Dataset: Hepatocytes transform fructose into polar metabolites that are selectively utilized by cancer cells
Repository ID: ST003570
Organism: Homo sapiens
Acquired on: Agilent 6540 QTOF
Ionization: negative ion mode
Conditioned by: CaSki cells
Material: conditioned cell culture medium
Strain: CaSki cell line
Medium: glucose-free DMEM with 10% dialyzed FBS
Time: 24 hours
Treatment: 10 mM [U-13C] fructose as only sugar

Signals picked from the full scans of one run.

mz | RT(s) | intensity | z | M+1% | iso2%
193.065 | 168 | 5.0e4 | 1 | 2 | -
186.049 | 168 | 9.3e3 | - | - | -
188.050 | 168 | 9.0e3 | - | - | -
132.029 | 168 | 2.5e3 | - | - | -
184.970 | 168 | 2.3e3 | - | - | -
129.035 | 168 | 2.3e3 | - | - | -
92.036 | 169 | 8.4e5 | 1 | 0 | 1
190.055 | 169 | 8.7e4 | 1 | 12 | -
89.025 | 169 | 4.6e4 | 1 | 12 | -
91.032 | 169 | 3.4e4 | - | - | -
189.056 | 169 | 2.7e4 | - | - | -
192.066 | 169 | 2.2e4 | - | - | -
182.068 | 169 | 7.8e3 | - | - | -
185.079 | 169 | 4.7e3 | - | - | -
685.207 | 169 | 4.2e3 | - | - | -
179.055 | 169 | 3.9e3 | - | - | -
224.026 | 169 | 2.0e3 | - | - | -
333.095 | 173 | 1.2e4 | 1 | 22 | 8
61.988 | 174 | 4.6e4 | - | - | -
146.968 | 174 | 1.2e4 | - | - | -
162.947 | 174 | 5.3e3 | - | - | -
123.991 | 174 | 3.7e3 | - | - | -
562.877 | 179 | 2.1e3 | - | - | -
200.943 | 181 | 2.2e3 | - | - | -
59.014 | 185 | 8.4e3 | 1 | 11 | -
61.020 | 185 | 7.4e3 | - | - | -
115.005 | 185 | 3.8e3 | - | - | -
151.040 | 185 | 3.4e3 | - | - | -
308.110 | 189 | 2.4e3 | 1 | 31 | -
685.207 | 194 | 5.9e3 | 1 | 43 | -
151.010 | 195 | 2.1e3 | - | - | -
342.101 | 196 | 3.1e3 | 2 | 67 | -
296.042 | 196 | 2.8e3 | - | - | -
190.014 | 196 | 2.7e3 | - | - | -
212.020 | 197 | 1.5e4 | - | - | -
317.020 | 197 | 4.6e3 | - | - | -
301.044 | 197 | 2.5e3 | - | - | -
142.017 | 197 | 2.3e3 | - | - | -
128.037 | 198 | 1.7e6 | 1 | 6 | 2
257.081 | 198 | 1.4e5 | 1 | 13 | 5
279.064 | 198 | 3.9e4 | 1 | 13 | 5
150.007 | 198 | 2.9e4 | - | - | -
227.995 | 198 | 2.0e4 | 1 | 12 | 13
131.047 | 198 | 7.3e3 | - | - | -
446.062 | 198 | 5.8e3 | 1 | 21 | -
297.040 | 198 | 3.0e3 | - | - | -
301.047 | 198 | 2.7e3 | - | - | -
430.090 | 198 | 2.6e3 | - | - | -
295.037 | 199 | 2.3e4 | - | - | -
165.994 | 199 | 1.4e4 | - | - | -
249.978 | 199 | 7.5e3 | - | - | -
613.063 | 199 | 3.1e3 | 1 | 31 | 33
597.088 | 199 | 2.6e3 | 1 | 29 | -
332.992 | 199 | 2.1e3 | - | - | -
213.021 | 199 | 2.1e3 | - | - | -
764.089 | 199 | 2.0e3 | 1 | 35 | 33
132.050 | 200 | 3.5e3 | - | - | -
462.037 | 200 | 3.2e3 | 1 | 27 | -
205.987 | 200 | 2.9e3 | - | - | -
265.951 | 202 | 2.8e3 | - | - | -
374.125 | 204 | 2.6e3 | - | - | -
144.032 | 207 | 2.7e4 | 1 | 11 | -
315.101 | 207 | 2.6e3 | 1 | 27 | -
153.033 | 208 | 2.6e3 | - | - | -
126.021 | 209 | 4.2e3 | - | - | -
256.238 | 209 | 2.0e3 | - | - | -
164.074 | 211 | 2.5e5 | 1 | 11 | -
166.066 | 211 | 3.6e3 | - | - | -
125.901 | 211 | 2.2e3 | - | - | -
351.136 | 212 | 2.7e3 | 1 | 28 | -
176.004 | 212 | 2.7e3 | - | - | -
264.031 | 212 | 2.4e3 | - | - | -
367.112 | 212 | 2.0e3 | - | - | -
204.916 | 213 | 2.9e3 | - | - | -
176.007 | 213 | 2.5e3 | - | - | -
103.017 | 216 | 3.0e4 | 1 | 5 | -
60.993 | 217 | 4.1e4 | - | - | -
59.025 | 217 | 3.1e4 | - | - | -
346.874 | 217 | 2.1e3 | - | - | -
146.047 | 218 | 5.6e3 | - | - | -
187.076 | 219 | 2.2e3 | - | - | -
59.049 | 221 | 6.5e3 | - | - | -
200.942 | 229 | 2.0e3 | - | - | -
145.062 | 232 | 3.0e3 | - | - | -
151.000 | 234 | 2.5e3 | - | - | -
216.102 | 239 | 2.7e3 | - | - | -
699.612 | 240 | 3.2e3 | 1 | 57 | 23
130.089 | 241 | 3.0e5 | 1 | 7 | 1
299.142 | 241 | 3.1e3 | 1 | 22 | 20
283.167 | 241 | 2.3e3 | - | - | -
137.038 | 242 | 7.6e3 | 1 | 11 | -
155.049 | 243 | 2.5e3 | - | - | -
195.046 | 250 | 1.0e4 | - | - | -
256.240 | 253 | 2.1e3 | - | - | -
220.890 | 255 | 4.1e3 | - | - | -
151.028 | 256 | 1.4e4 | 1 | 10 | -
171.069 | 264 | 4.4e3 | - | - | -
72.970 | 265 | 3.7e3 | - | - | -
299.142 | 268 | 2.2e3 | - | - | -
130.089 | 271 | 2.6e5 | 1 | 7 | 1
149.997 | 271 | 2.9e4 | - | - | -
140.922 | 271 | 2.1e3 | - | - | -
230.047 | 272 | 3.1e3 | - | - | -
198.908 | 273 | 8.7e3 | - | - | -
260.902 | 274 | 2.3e3 | - | - | -
142.919 | 277 | 2.1e3 | - | - | -
236.865 | 279 | 2.5e3 | - | - | -
116.961 | 283 | 5.6e4 | 1 | 3 | -
166.057 | 284 | 4.2e3 | - | - | -
160.952 | 285 | 3.2e4 | - | - | -
256.240 | 288 | 2.0e3 | - | - | -
148.046 | 290 | 3.5e3 | - | - | -
123.904 | 298 | 4.5e3 | - | - | -
125.901 | 298 | 3.6e3 | - | - | -
348.873 | 299 | 5.8e3 | - | - | -
346.875 | 300 | 7.6e3 | - | - | -
118.959 | 302 | 5.5e3 | - | - | -
241.042 | 302 | 2.3e3 | - | - | -
203.086 | 309 | 3.3e4 | 1 | 13 | 3
169.836 | 310 | 2.8e3 | - | - | -
277.018 | 312 | 2.1e3 | - | - | -
136.923 | 313 | 4.5e3 | - | - | -
221.056 | 315 | 2.3e4 | - | - | -
223.053 | 315 | 8.4e3 | - | - | -
130.962 | 315 | 7.6e3 | - | - | -
134.890 | 315 | 7.4e3 | - | - | -
90.937 | 316 | 8.1e3 | - | - | -
289.055 | 319 | 2.0e3 | - | - | -
256.064 | 321 | 2.8e3 | - | - | -
151.000 | 321 | 2.5e3 | - | - | -
134.927 | 322 | 9.4e3 | - | - | -
136.865 | 322 | 4.1e3 | - | - | -
74.962 | 322 | 3.1e3 | - | - | -
239.063 | 323 | 5.0e3 | - | - | -
735.590 | 323 | 2.5e3 | 1 | 49 | -
136.888 | 323 | 2.4e3 | - | - | -
434.898 | 324 | 2.3e3 | - | - | -
241.060 | 324 | 2.1e3 | - | - | -
217.036 | 324 | 2.0e3 | - | - | -
330.923 | 325 | 1.7e4 | - | - | -
209.938 | 325 | 2.1e3 | - | - | -
329.926 | 326 | 4.6e3 | - | - | -
314.909 | 326 | 2.4e3 | - | - | -
132.870 | 327 | 1.0e4 | - | - | -
332.920 | 328 | 9.0e3 | - | - | -
331.923 | 328 | 5.2e3 | - | - | -
243.066 | 329 | 4.1e3 | - | - | -
182.994 | 333 | 2.3e3 | - | - | -
136.868 | 340 | 4.4e3 | - | - | -
168.860 | 342 | 2.3e3 | - | - | -
166.863 | 347 | 2.2e3 | - | - | -
271.064 | 355 | 2.4e3 | - | - | -
274.075 | 356 | 4.6e3 | - | - | -
182.837 | 356 | 3.5e3 | - | - | -
184.835 | 357 | 3.4e3 | - | - | -
272.066 | 357 | 2.7e3 | - | - | -
272.069 | 358 | 2.6e3 | - | - | -
253.946 | 360 | 2.4e3 | - | - | -
140.980 | 360 | 2.1e3 | - | - | -
286.916 | 361 | 5.9e3 | - | - | -
132.953 | 361 | 5.4e3 | - | - | -
251.949 | 361 | 2.6e3 | - | - | -
93.023 | 361 | 2.3e3 | - | - | -
210.935 | 362 | 1.7e4 | - | - | -
94.926 | 362 | 1.3e4 | - | - | -
70.946 | 362 | 9.5e3 | - | - | -
130.996 | 362 | 7.5e3 | - | - | -
288.913 | 362 | 2.7e3 | - | - | -
132.993 | 362 | 2.4e3 | - | - | -
276.082 | 362 | 2.0e3 | - | - | -
92.930 | 363 | 1.8e4 | - | - | -
252.945 | 363 | 1.0e4 | - | - | -
96.923 | 363 | 2.8e3 | - | - | -
198.958 | 363 | 2.5e3 | - | - | -
234.933 | 363 | 2.3e3 | - | - | -
312.912 | 364 | 6.5e3 | - | - | -
72.944 | 364 | 6.4e3 | - | - | -
331.154 | 364 | 4.5e3 | - | - | -
129.001 | 365 | 9.2e3 | 1 | 6 | -
314.910 | 365 | 2.9e3 | - | - | -
393.282 | 366 | 2.2e3 | - | - | -
112.898 | 367 | 4.4e3 | - | - | -
254.943 | 367 | 4.4e3 | - | - | -
735.590 | 370 | 2.4e3 | 1 | 57 | 52
417.185 | 371 | 3.1e3 | - | - | -
220.070 | 372 | 3.3e3 | - | - | -
136.866 | 373 | 4.0e3 | - | - | -
116.073 | 375 | 5.0e4 | 1 | 8 | -
152.051 | 375 | 2.2e4 | 1 | 9 | 33
215.036 | 375 | 8.6e3 | 1 | 13 | -
162.079 | 375 | 2.8e3 | - | - | -
136.888 | 375 | 2.6e3 | - | - | -
191.043 | 376 | 2.2e3 | - | - | -
54.977 | 377 | 1.6e4 | - | - | -
187.042 | 377 | 4.8e3 | - | - | -
244.100 | 377 | 3.9e3 | - | - | -
352.015 | 377 | 2.6e3 | - | - | -
194.054 | 378 | 2.3e3 | - | - | -
96.971 | 379 | 3.3e5 | 1 | 2 | 37
329.157 | 379 | 1.1e4 | 1 | 26 | -
